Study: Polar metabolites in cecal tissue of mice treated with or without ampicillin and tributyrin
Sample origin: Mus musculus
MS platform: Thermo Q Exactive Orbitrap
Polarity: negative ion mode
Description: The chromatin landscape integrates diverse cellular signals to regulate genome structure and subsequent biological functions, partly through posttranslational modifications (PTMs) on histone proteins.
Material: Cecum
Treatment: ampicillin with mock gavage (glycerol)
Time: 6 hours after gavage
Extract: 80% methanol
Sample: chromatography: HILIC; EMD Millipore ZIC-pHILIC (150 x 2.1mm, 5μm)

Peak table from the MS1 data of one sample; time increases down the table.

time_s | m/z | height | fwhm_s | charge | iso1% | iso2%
239 | 258.117 | 5.6e4 | 20 | - | - | -
240 | 538.321 | 5.8e4 | 35 | - | - | -
241 | 187.098 | 1.0e5 | 15 | - | - | -
241 | 169.087 | 6.3e4 | 20 | - | - | -
241 | 165.019 | 6.2e4 | 81 | - | - | -
241 | 235.121 | 5.0e4 | 88 | - | - | -
241 | 221.082 | 4.8e4 | 17 | - | - | -
241 | 159.103 | 4.6e4 | 18 | - | - | -
241 | 314.034 | 4.2e4 | 15 | - | - | -
242 | 843.541 | 6.0e4 | 17 | - | - | -
243 | 196.025 | 1.6e5 | 15 | - | - | -
243 | 60.978 | 1.2e5 | 20 | - | - | -
243 | 261.134 | 4.9e4 | 26 | - | - | -
243 | 152.046 | 3.6e4 | 13 | - | - | -
244 | 761.548 | 3.7e4 | 52 | - | - | -
245 | 72.988 | 1.4e5 | 30 | - | - | -
245 | 154.064 | 7.1e4 | 17 | - | - | -
245 | 122.000 | 3.8e4 | 107 | - | - | -
245 | 871.574 | 4.8e4 | 13 | - | - | -
247 | 155.071 | 2.1e5 | 15 | 1 | 8 | -
247 | 270.117 | 1.7e5 | 28 | - | - | -
247 | 199.061 | 7.8e4 | 17 | - | - | -
247 | 188.002 | 4.7e4 | 13 | - | - | -
249 | 97.066 | 3.6e4 | 30 | - | - | -
249 | 872.538 | 5.1e4 | 37 | - | - | -
249 | 494.258 | 4.3e4 | 29 | - | - | -
251 | 117.020 | 3.7e4 | 11 | - | - | -
251 | 637.396 | 3.6e4 | 39 | - | - | -
252 | 274.124 | 1.0e5 | 26 | - | - | -
252 | 175.098 | 7.1e4 | 13 | - | - | -
252 | 297.134 | 3.6e4 | 41 | - | - | -
254 | 61.008 | 1.2e5 | 15 | - | - | -
255 | 473.282 | 4.2e4 | 114 | - | - | -
256 | 99.020 | 3.6e5 | 53 | - | - | -
256 | 134.036 | 3.6e5 | 29 | 1 | 6 | -
256 | 157.052 | 3.5e5 | 7 | - | - | -
256 | 136.052 | 3.3e5 | 9 | - | - | -
256 | 159.068 | 3.3e5 | 7 | - | - | -
256 | 171.068 | 3.2e5 | 7 | - | - | -
256 | 124.052 | 2.9e5 | 9 | - | - | -
256 | 163.063 | 2.9e5 | 7 | - | - | -
256 | 105.046 | 2.8e5 | 7 | - | - | -
256 | 186.078 | 2.8e5 | 7 | - | - | -
256 | 108.057 | 2.7e5 | 9 | - | - | -
256 | 148.052 | 2.7e5 | 15 | - | - | -
256 | 123.056 | 2.6e5 | 22 | - | - | -
256 | 122.036 | 2.5e5 | 13 | - | - | -
256 | 138.067 | 2.5e5 | 9 | - | - | -
256 | 150.067 | 2.4e5 | 13 | - | - | -
256 | 96.057 | 2.3e5 | 9 | - | - | -
256 | 134.072 | 2.2e5 | 9 | - | - | -
256 | 108.020 | 2.2e5 | 20 | - | - | -
256 | 173.083 | 2.1e5 | 7 | - | - | -
256 | 146.072 | 1.7e5 | 9 | - | - | -
256 | 116.025 | 1.6e5 | 7 | - | - | -
256 | 144.057 | 1.6e5 | 7 | - | - | -
256 | 198.078 | 1.6e5 | 7 | - | - | -
256 | 213.089 | 1.4e5 | 7 | - | - | -
256 | 175.062 | 1.4e5 | 7 | - | - | -
256 | 335.003 | 1.3e5 | 20 | - | - | -
256 | 177.078 | 1.3e5 | 7 | - | - | -
256 | 93.010 | 1.3e5 | 15 | - | - | -
256 | 98.036 | 1.3e5 | 42 | - | - | -
256 | 161.083 | 1.3e5 | 6 | - | - | -
256 | 162.079 | 1.2e5 | 7 | - | - | -
256 | 135.068 | 1.2e5 | 9 | - | - | -
256 | 162.067 | 1.2e5 | 7 | - | - | -
256 | 84.029 | 1.1e5 | 74 | - | - | -
256 | 189.078 | 1.1e5 | 7 | - | - | -
256 | 160.063 | 1.0e5 | 6 | - | - | -
256 | 200.094 | 1.0e5 | 7 | - | - | -
256 | 190.073 | 1.0e5 | 7 | - | - | -
256 | 119.061 | 1.0e5 | 7 | - | - | -
256 | 135.031 | 9.9e4 | 20 | - | - | -
256 | 174.078 | 9.8e4 | 6 | - | - | -
256 | 148.063 | 9.3e4 | 7 | - | - | -
256 | 185.083 | 8.6e4 | 7 | - | - | -
256 | 94.005 | 8.5e4 | 75 | - | - | -
256 | 184.063 | 8.5e4 | 6 | - | - | -
256 | 225.089 | 8.3e4 | 6 | - | - | -
256 | 120.020 | 8.2e4 | 9 | - | - | -
256 | 202.073 | 8.1e4 | 7 | - | - | -
256 | 160.052 | 8.1e4 | 7 | - | - | -
256 | 146.036 | 7.7e4 | 26 | - | - | -
256 | 89.015 | 7.6e4 | 6 | - | - | -
256 | 150.031 | 7.6e4 | 15 | - | - | -
256 | 191.057 | 7.5e4 | 9 | - | - | -
256 | 123.020 | 7.3e4 | 20 | - | - | -
256 | 173.047 | 7.0e4 | 9 | - | - | -
256 | 152.047 | 6.8e4 | 29 | - | - | -
256 | 119.036 | 6.7e4 | 11 | - | - | -
256 | 123.068 | 6.7e4 | 6 | - | - | -
256 | 335.013 | 6.2e4 | 24 | - | - | -
256 | 210.079 | 6.1e4 | 6 | - | - | -
256 | 216.089 | 5.9e4 | 7 | - | - | -
256 | 164.047 | 5.9e4 | 41 | - | - | -
256 | 138.031 | 5.8e4 | 31 | - | - | -
256 | 115.015 | 5.7e4 | 9 | - | - | -
256 | 127.051 | 5.6e4 | 70 | - | - | -
256 | 123.902 | 5.6e4 | 17 | - | - | -
256 | 188.094 | 5.4e4 | 9 | - | - | -
256 | 212.094 | 5.4e4 | 7 | - | - | -
256 | 79.030 | 5.1e4 | 20 | - | - | -
256 | 119.025 | 4.9e4 | 15 | - | - | -
256 | 137.047 | 4.8e4 | 9 | - | - | -
256 | 164.083 | 4.6e4 | 7 | - | - | -
256 | 100.041 | 4.6e4 | 59 | - | - | -
256 | 85.004 | 4.3e4 | 65 | - | - | -
256 | 94.030 | 4.1e4 | 87 | - | - | -
256 | 135.020 | 4.1e4 | 39 | - | - | -
256 | 142.041 | 4.1e4 | 7 | - | - | -
258 | 72.988 | 1.4e5 | 7 | - | - | -
258 | 287.089 | 3.4e4 | 74 | - | - | -
258 | 871.534 | 1.1e5 | 39 | - | - | -
258 | 586.050 | 1.0e5 | 17 | 1 | 23 | 32
258 | 584.054 | 8.8e4 | 15 | 1 | 30 | -
258 | 873.547 | 4.1e4 | 41 | 1 | 64 | -
260 | 182.046 | 3.1e5 | 13 | 1 | 9 | -
260 | 187.025 | 4.3e4 | 13 | - | - | -
262 | 188.986 | 2.8e5 | 11 | - | - | -
262 | 213.964 | 9.4e4 | 13 | - | - | -
262 | 196.011 | 4.1e4 | 13 | - | - | -
263 | 61.008 | 1.1e5 | 7 | - | - | -
265 | 147.068 | 3.1e5 | 9 | - | - | -
265 | 122.036 | 2.5e5 | 7 | - | - | -
265 | 90.010 | 1.7e5 | 9 | - | - | -
265 | 149.047 | 1.3e5 | 11 | - | - | -
265 | 239.997 | 1.2e5 | 13 | - | - | -
265 | 104.026 | 1.2e5 | 18 | - | - | -
265 | 94.041 | 1.1e5 | 9 | - | - | -
265 | 60.977 | 1.0e5 | 9 | - | - | -
265 | 108.040 | 1.0e5 | 11 | - | - | -
265 | 229.108 | 7.1e4 | 18 | - | - | -
265 | 84.020 | 6.0e4 | 41 | - | - | -
265 | 139.051 | 4.6e4 | 33 | - | - | -
265 | 122.898 | 4.5e4 | 13 | - | - | -
265 | 141.067 | 4.2e4 | 39 | - | - | -
265 | 147.031 | 4.2e4 | 7 | - | - | -
265 | 111.056 | 3.9e4 | 6 | - | - | -
265 | 224.894 | 3.5e4 | 11 | - | - | -
266 | 865.574 | 6.6e4 | 37 | - | - | -
266 | 848.540 | 6.1e4 | 40 | 1 | 70 | -
266 | 805.488 | 4.5e4 | 33 | - | - | -
266 | 821.521 | 4.2e4 | 22 | - | - | -
267 | 160.897 | 2.6e5 | 13 | - | - | -
267 | 185.028 | 2.4e5 | 24 | - | - | -
267 | 162.894 | 2.3e5 | 13 | - | - | -
267 | 215.093 | 2.2e5 | 20 | 1 | 12 | -
267 | 164.891 | 9.2e4 | 9 | - | - | -
267 | 245.103 | 3.4e4 | 15 | - | - | -
267 | 831.504 | 2.4e5 | 39 | 1 | 68 | -
269 | 61.008 | 1.2e5 | 7 | - | - | -
269 | 338.197 | 4.0e4 | 68 | - | - | -
269 | 807.503 | 2.1e5 | 37 | - | - | -
269 | 847.535 | 1.0e5 | 41 | - | - | -
269 | 841.577 | 3.6e4 | 35 | - | - | -
271 | 808.512 | 2.3e5 | 46 | - | - | -
271 | 806.498 | 8.2e4 | 33 | - | - | -
271 | 765.571 | 5.8e4 | 70 | - | - | -
273 | 349.060 | 5.3e4 | 17 | - | - | -
273 | 872.600 | 3.8e4 | 24 | - | - | -
275 | 127.113 | 7.7e4 | 15 | - | - | -
275 | 255.033 | 3.8e4 | 13 | - | - | -
275 | 809.516 | 1.1e5 | 37 | - | - | -
275 | 701.508 | 3.5e4 | 70 | - | - | -
276 | 145.087 | 3.2e5 | 15 | 1 | 8 | -
276 | 72.989 | 1.4e5 | 28 | - | - | -
277 | 763.561 | 2.9e5 | 79 | - | - | -
277 | 510.289 | 4.4e4 | 17 | - | - | -
278 | 131.036 | 2.5e5 | 9 | - | - | -
278 | 69.009 | 2.5e5 | 35 | - | - | -
278 | 81.046 | 1.9e5 | 9 | - | - | -
278 | 172.063 | 1.4e5 | 7 | - | - | -
278 | 104.026 | 1.3e5 | 7 | - | - | -
278 | 93.010 | 1.1e5 | 7 | - | - | -
278 | 67.030 | 1.1e5 | 9 | - | - | -
278 | 213.089 | 1.0e5 | 7 | - | - | -
278 | 161.083 | 9.1e4 | 18 | - | - | -
278 | 162.067 | 8.7e4 | 7 | - | - | -
278 | 262.124 | 8.6e4 | 20 | - | - | -
278 | 155.071 | 7.7e4 | 11 | - | - | -
278 | 80.025 | 7.6e4 | 7 | - | - | -
278 | 79.957 | 6.6e4 | 7 | - | - | -
278 | 184.063 | 6.5e4 | 7 | - | - | -
278 | 140.047 | 6.3e4 | 11 | - | - | -
278 | 101.036 | 6.3e4 | 39 | - | - | -
278 | 216.089 | 5.0e4 | 7 | - | - | -
278 | 212.094 | 4.8e4 | 7 | - | - | -
278 | 219.124 | 4.7e4 | 11 | - | - | -
278 | 202.073 | 4.5e4 | 7 | - | - | -
278 | 158.072 | 4.5e4 | 18 | - | - | -
278 | 134.060 | 4.3e4 | 7 | - | - | -
278 | 247.065 | 4.3e4 | 11 | - | - | -
278 | 123.068 | 4.1e4 | 13 | - | - | -
278 | 199.074 | 3.9e4 | 6 | - | - | -
278 | 238.109 | 3.8e4 | 42 | - | - | -
278 | 117.021 | 3.7e4 | 7 | - | - | -
278 | 137.047 | 3.6e4 | 7 | - | - | -
279 | 606.379 | 3.6e4 | 17 | - | - | -
280 | 173.987 | 3.6e5 | 9 | - | - | -
280 | 115.004 | 8.4e4 | 11 | - | - | -
280 | 592.364 | 1.4e5 | 24 | 2 | 64 | -
280 | 871.592 | 7.2e4 | 35 | - | - | -
280 | 603.027 | 6.7e4 | 11 | - | - | -
280 | 605.024 | 6.3e4 | 13 | 1 | 41 | -
280 | 759.502 | 5.3e4 | 22 | - | - | -
282 | 258.117 | 1.6e5 | 20 | - | - | -
282 | 159.103 | 1.1e5 | 13 | - | - | -
282 | 79.957 | 6.6e4 | 5 | - | - | -
282 | 218.049 | 6.3e4 | 16 | - | - | -
282 | 814.559 | 1.7e5 | 46 | 1 | 34 | -
282 | 593.371 | 1.6e5 | 27 | 2 | 62 | -
282 | 764.564 | 1.4e5 | 77 | - | - | -
282 | 848.600 | 1.2e5 | 114 | 1 | 46 | -
282 | 816.576 | 8.1e4 | 53 | 1 | 49 | -
282 | 822.577 | 7.6e4 | 114 | 1 | 34 | -
282 | 756.555 | 5.3e4 | 110 | - | - | -
284 | 280.122 | 2.4e5 | 13 | - | - | -
284 | 135.945 | 1.8e5 | 40 | - | - | -
284 | 137.941 | 6.9e4 | 42 | - | - | -
284 | 155.035 | 4.5e4 | 11 | - | - | -
284 | 149.010 | 3.5e4 | 9 | - | - | -
284 | 791.552 | 1.4e5 | 42 | - | - | -
284 | 730.376 | 1.2e5 | 9 | 1 | 45 | -
284 | 519.144 | 9.9e4 | 13 | - | - | -
284 | 603.354 | 9.1e4 | 16 | 1 | 35 | -
284 | 715.231 | 8.4e4 | 11 | 1 | 35 | -
284 | 546.393 | 7.4e4 | 15 | - | - | -
284 | 628.326 | 5.1e4 | 9 | - | - | -
284 | 783.502 | 3.6e4 | 22 | - | - | -
286 | 253.051 | 1.9e5 | 15 | 1 | 17 | -
286 | 122.036 | 1.4e5 | 20 | - | - | -
286 | 61.008 | 1.2e5 | 9 | - | - | -
286 | 107.038 | 9.8e4 | 31 | - | - | -
286 | 246.092 | 8.6e4 | 7 | - | - | -
286 | 149.969 | 5.2e4 | 7 | - | - | -
286 | 483.116 | 3.7e5 | 20 | 1 | 29 | -
286 | 463.283 | 2.4e5 | 11 | - | - | -
286 | 577.375 | 2.2e5 | 14 | 1 | 48 | -
286 | 659.349 | 2.1e5 | 11 | 1 | 37 | -
286 | 522.356 | 1.8e5 | 11 | 1 | 36 | -
286 | 438.271 | 1.8e5 | 11 | - | - | -
286 | 487.306 | 1.6e5 | 11 | 1 | 41 | 28
286 | 515.123 | 1.0e5 | 11 | 1 | 31 | -
286 | 612.332 | 9.6e4 | 9 | 1 | 50 | -
286 | 492.310 | 9.4e4 | 14 | - | - | -
286 | 590.346 | 7.8e4 | 13 | - | - | -
286 | 444.333 | 6.8e4 | 9 | - | - | -
286 | 606.341 | 5.0e4 | 13 | - | - | -
287 | 154.087 | 3.5e5 | 9 | - | - | -
287 | 329.190 | 2.8e5 | 9 | - | - | -
287 | 277.129 | 1.9e5 | 16 | 1 | 17 | -
287 | 72.989 | 1.6e5 | 31 | - | - | -
287 | 333.198 | 1.4e5 | 9 | - | - | -
287 | 239.140 | 1.2e5 | 344 | - | - | -
287 | 127.001 | 1.1e5 | 9 | - | - | -
287 | 286.622 | 9.6e4 | 9 | - | - | -
287 | 261.134 | 8.6e4 | 13 | - | - | -
287 | 79.957 | 8.4e4 | 7 | - | - | -
287 | 211.055 | 7.5e4 | 7 | - | - | -
287 | 144.992 | 7.3e4 | 72 | - | - | -
287 | 232.065 | 6.1e4 | 9 | - | - | -
287 | 93.035 | 5.5e4 | 7 | - | - | -
287 | 154.999 | 5.2e4 | 7 | - | - | -
287 | 215.056 | 5.1e4 | 31 | - | - | -
287 | 80.965 | 4.1e4 | 22 | - | - | -
287 | 216.034 | 3.9e4 | 7 | - | - | -
287 | 204.124 | 3.6e4 | 11 | - | - | -
288 | 496.274 | 3.0e5 | 11 | 1 | 29 | -
288 | 531.300 | 3.0e5 | 9 | 1 | 36 | -
288 | 451.329 | 2.9e5 | 13 | 1 | 30 | -
288 | 511.274 | 2.7e5 | 9 | - | - | -
288 | 508.341 | 2.5e5 | 11 | - | - | -
288 | 604.326 | 2.3e5 | 9 | 1 | 27 | -
288 | 570.342 | 2.1e5 | 11 | 1 | 33 | -
288 | 593.406 | 1.6e5 | 11 | - | - | -
288 | 468.250 | 1.4e5 | 11 | - | - | -
288 | 482.120 | 1.3e5 | 11 | - | - | -
288 | 524.335 | 1.0e5 | 7 | - | - | -
288 | 518.362 | 9.7e4 | 11 | - | - | -
288 | 451.090 | 9.0e4 | 29 | - | - | -
288 | 459.252 | 8.1e4 | 9 | - | - | -
288 | 552.368 | 7.7e4 | 11 | - | - | -
288 | 591.353 | 7.4e4 | 9 | - | - | -
288 | 607.422 | 6.3e4 | 9 | - | - | -
288 | 534.357 | 6.0e4 | 5 | - | - | -
288 | 461.267 | 5.1e4 | 13 | - | - | -
288 | 602.310 | 3.8e4 | 7 | - | - | -
288 | 612.387 | 3.5e4 | 9 | - | - | -
289 | 279.614 | 3.2e5 | 7 | 2 | 29 | -
289 | 220.077 | 3.0e5 | 7 | - | - | -
289 | 203.093 | 2.8e5 | 9 | - | - | -
289 | 173.045 | 2.7e5 | 7 | - | - | -
289 | 133.992 | 2.4e5 | 7 | - | - | -
289 | 157.087 | 2.3e5 | 9 | - | - | -
289 | 202.054 | 2.1e5 | 7 | - | - | -
289 | 243.044 | 1.7e5 | 7 | - | - | -
289 | 329.233 | 1.7e5 | 7 | - | - | -
289 | 162.903 | 1.6e5 | 7 | - | - | -
289 | 289.130 | 1.6e5 | 9 | - | - | -
289 | 151.040 | 1.5e5 | 9 | - | - | -
289 | 259.119 | 1.4e5 | 9 | - | - | -
289 | 175.098 | 1.4e5 | 9 | - | - | -
289 | 302.599 | 1.4e5 | 7 | - | - | -
289 | 234.081 | 1.3e5 | 7 | - | - | -
289 | 161.082 | 1.3e5 | 9 | - | - | -
289 | 217.108 | 1.2e5 | 9 | - | - | -
289 | 199.098 | 1.2e5 | 7 | - | - | -
289 | 187.098 | 1.2e5 | 9 | - | - | -
289 | 262.096 | 1.2e5 | 7 | - | - | -
289 | 197.082 | 1.1e5 | 7 | - | - | -
289 | 409.236 | 1.1e5 | 11 | - | - | -
289 | 291.145 | 9.8e4 | 9 | - | - | -
289 | 231.124 | 9.2e4 | 9 | - | - | -
289 | 199.061 | 9.1e4 | 11 | - | - | -
289 | 139.076 | 8.0e4 | 5 | - | - | -
289 | 169.051 | 8.0e4 | 7 | - | - | -
289 | 185.045 | 8.0e4 | 9 | - | - | -
289 | 152.072 | 7.9e4 | 7 | - | - | -
289 | 315.175 | 7.7e4 | 7 | - | - | -
289 | 275.114 | 7.4e4 | 7 | - | - | -
289 | 275.150 | 6.4e4 | 7 | - | - | -
289 | 141.056 | 6.2e4 | 9 | - | - | -
289 | 255.133 | 6.1e4 | 7 | - | - | -
289 | 331.249 | 5.9e4 | 7 | - | - | -
289 | 227.092 | 5.7e4 | 13 | - | - | -
289 | 233.103 | 5.6e4 | 11 | - | - | -
289 | 203.129 | 5.5e4 | 9 | - | - | -
289 | 211.061 | 5.4e4 | 9 | - | - | -
289 | 303.145 | 5.1e4 | 7 | - | - | -
289 | 243.087 | 5.0e4 | 11 | - | - | -
289 | 234.064 | 4.7e4 | 9 | - | - | -
289 | 257.103 | 4.6e4 | 7 | - | - | -
289 | 99.045 | 4.3e4 | 9 | - | - | -
289 | 335.171 | 4.2e4 | 11 | - | - | -
289 | 269.103 | 3.8e4 | 13 | - | - | -
289 | 184.001 | 3.6e4 | 7 | - | - | -
289 | 287.114 | 3.4e4 | 9 | - | - | -
289 | 510.253 | 3.4e5 | 9 | 1 | 32 | -
289 | 506.325 | 2.2e5 | 11 | 1 | 29 | -
289 | 504.310 | 2.1e5 | 9 | 1 | 25 | -
289 | 526.351 | 2.1e5 | 7 | - | - | -
289 | 461.250 | 2.0e5 | 9 | 2 | 58 | -
289 | 460.283 | 2.0e5 | 9 | - | - | -
289 | 464.279 | 1.9e5 | 11 | - | - | -
289 | 528.265 | 1.6e5 | 11 | 1 | 31 | -
289 | 471.312 | 1.5e5 | 9 | 1 | 40 | -
289 | 448.174 | 1.4e5 | 7 | - | - | -
289 | 697.358 | 1.3e5 | 9 | 1 | 40 | -
289 | 678.399 | 1.2e5 | 11 | - | - | -
289 | 609.364 | 9.4e4 | 11 | - | - | -
289 | 443.175 | 9.3e4 | 7 | - | - | -
289 | 572.325 | 8.9e4 | 9 | - | - | -
289 | 469.267 | 8.8e4 | 9 | - | - | -
289 | 562.315 | 8.2e4 | 7 | - | - | -
289 | 490.330 | 7.9e4 | 7 | - | - | -
289 | 610.370 | 6.7e4 | 14 | - | - | -
289 | 623.379 | 5.6e4 | 11 | - | - | -
289 | 497.334 | 5.4e4 | 9 | - | - | -
289 | 548.263 | 5.1e4 | 11 | - | - | -
289 | 505.128 | 4.7e4 | 13 | - | - | -
289 | 518.325 | 4.6e4 | 9 | - | - | -
289 | 457.332 | 4.2e4 | 7 | - | - | -
289 | 690.436 | 4.0e4 | 7 | - | - | -
289 | 796.515 | 4.0e4 | 16 | - | - | -
289 | 552.331 | 3.6e4 | 7 | - | - | -
289 | 817.544 | 3.4e4 | 7 | - | - | -
291 | 241.072 | 3.5e5 | 11 | 2 | 32 | -
291 | 249.078 | 3.3e5 | 11 | 2 | 36 | -
291 | 205.035 | 2.9e5 | 7 | - | - | -
291 | 436.283 | 2.7e5 | 9 | 1 | 21 | -
291 | 173.009 | 2.6e5 | 7 | - | - | -
291 | 115.040 | 2.6e5 | 9 | - | - | -
291 | 203.002 | 2.5e5 | 7 | - | - | -
291 | 228.160 | 2.2e5 | 7 | - | - | -
291 | 83.014 | 2.2e5 | 9 | - | - | -
291 | 202.109 | 2.1e5 | 9 | - | - | -
291 | 57.034 | 2.0e5 | 7 | - | - | -
291 | 143.071 | 1.8e5 | 9 | - | - | -
291 | 172.098 | 1.7e5 | 9 | - | - | -
291 | 164.035 | 1.7e5 | 7 | - | - | -
291 | 171.103 | 1.5e5 | 35 | - | - | -
291 | 189.113 | 1.5e5 | 5 | - | - | -
291 | 185.082 | 1.5e5 | 11 | - | - | -
291 | 364.997 | 1.4e5 | 9 | - | - | -
291 | 375.185 | 1.3e5 | 5 | - | - | -
291 | 110.025 | 1.3e5 | 9 | - | - | -
291 | 311.223 | 1.3e5 | 7 | - | - | -
291 | 343.213 | 1.3e5 | 9 | - | - | -
291 | 113.061 | 1.2e5 | 7 | - | - | -
291 | 401.164 | 1.1e5 | 7 | - | - | -
291 | 328.162 | 1.0e5 | 7 | 2 | 44 | -
291 | 231.087 | 1.0e5 | 11 | - | - | -
291 | 125.061 | 1.0e5 | 7 | - | - | -
291 | 173.118 | 1.0e5 | 9 | - | - | -
291 | 245.103 | 9.5e4 | 9 | - | - | -
291 | 213.077 | 9.2e4 | 9 | - | - | -
291 | 93.010 | 7.9e4 | 13 | - | - | -
291 | 127.077 | 7.7e4 | 13 | - | - | -
291 | 113.036 | 7.4e4 | 13 | - | - | -
